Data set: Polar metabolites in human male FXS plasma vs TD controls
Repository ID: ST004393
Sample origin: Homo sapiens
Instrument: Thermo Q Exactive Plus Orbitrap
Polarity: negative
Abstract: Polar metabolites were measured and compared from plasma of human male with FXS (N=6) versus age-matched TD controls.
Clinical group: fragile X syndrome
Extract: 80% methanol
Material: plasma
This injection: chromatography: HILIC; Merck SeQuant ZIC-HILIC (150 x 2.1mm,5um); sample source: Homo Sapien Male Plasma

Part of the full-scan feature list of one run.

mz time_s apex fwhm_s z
163.075 133 1.7e5 18 -
200.093 133 1.5e5 6 -
419.257 133 1.5e5 18 -
225.561 133 1.3e5 8 -
904.570 133 1.2e5 6 -
928.570 133 1.1e5 6 -
257.116 133 1.0e5 7 -
242.104 133 9.6e4 6 -
506.326 133 9.6e4 11 -
554.311 134 7.2e5 10 1
311.223 134 5.6e5 14 1
229.108 134 2.6e5 10 -
288.620 134 1.3e5 7 -
682.341 134 1.0e5 7 -
415.226 134 8.8e4 17 -
455.220 134 8.3e4 13 -
395.257 134 7.9e4 10 -
542.310 135 2.7e5 9 1
200.129 135 2.0e5 7 -
204.981 135 1.9e5 7 -
542.346 135 1.6e5 13 1
395.221 135 1.5e5 11 -
174.022 135 1.5e5 17 -
349.239 135 8.3e4 21 -
408.224 135 7.9e4 11 -
521.385 135 7.6e4 17 1
333.207 135 7.4e4 20 -
568.327 135 7.1e4 11 -
547.202 135 7.0e4 9 -
299.186 135 7.0e4 11 -
465.250 136 4.0e5 10 1
109.028 136 1.4e5 9 -
99.044 136 8.1e4 9 -
343.132 136 8.0e4 9 -
260.189 136 7.9e4 7 -
230.013 136 7.7e4 7 -
227.129 136 6.6e4 6 -
381.205 136 2.4e5 10 1
231.051 136 1.3e5 10 -
583.257 138 7.4e5 10 1
242.176 138 6.4e5 7 1
528.295 138 4.3e5 9 1
309.207 138 3.1e5 12 -
262.620 138 2.2e5 9 2
636.322 138 1.8e5 9 1
159.102 138 1.7e5 17 -
190.050 138 1.7e5 7 -
331.130 138 1.7e5 11 1
393.156 138 1.1e5 9 -
277.156 138 7.0e4 9 -
391.286 139 7.6e5 11 -
129.091 139 6.9e5 10 -
141.091 139 4.1e5 11 -
263.129 139 2.4e5 8 -
221.104 139 1.9e5 10 -
176.057 139 1.3e5 7 -
415.140 139 1.2e5 10 -
151.039 139 1.2e5 11 -
407.244 139 1.0e5 10 -
453.263 139 7.5e4 10 -
213.113 139 7.0e4 7 -
331.192 139 2.5e5 11 -
297.171 139 1.2e5 7 -
519.370 139 8.8e4 13 -
631.242 139 7.4e4 10 -
259.155 139 6.9e4 9 -
331.177 140 6.9e5 6 1
329.176 140 2.4e5 13 1
154.099 140 2.3e5 13 -
391.226 140 1.6e5 20 -
136.039 140 1.5e5 52 -
213.086 140 1.4e5 6 -
549.217 140 1.1e5 9 -
185.027 140 9.3e4 6 -
341.281 140 8.3e4 10 -
234.109 141 8.8e4 10 -
243.171 141 6.9e4 9 -
207.012 142 6.2e5 9 -
514.285 142 1.8e5 6 1
211.073 142 1.7e5 16 -
285.207 142 1.6e5 7 -
235.117 142 1.4e5 6 -
493.245 142 1.2e5 7 -
447.130 142 1.1e5 10 -
152.001 142 8.9e4 9 -
156.066 142 8.6e4 7 -
231.088 142 8.3e4 9 -
323.223 142 7.5e4 18 -
236.134 142 7.3e4 4 -
269.151 142 2.2e5 7 -
301.181 142 7.8e4 11 -
182.045 143 4.6e5 9 -
425.231 143 4.5e5 7 1
215.092 143 2.2e5 9 -
528.265 143 2.0e5 7 1
187.133 143 1.9e5 11 -
238.128 143 1.7e5 17 -
188.951 143 1.6e5 6 -
327.218 143 1.3e5 7 -
137.940 143 1.1e5 9 -
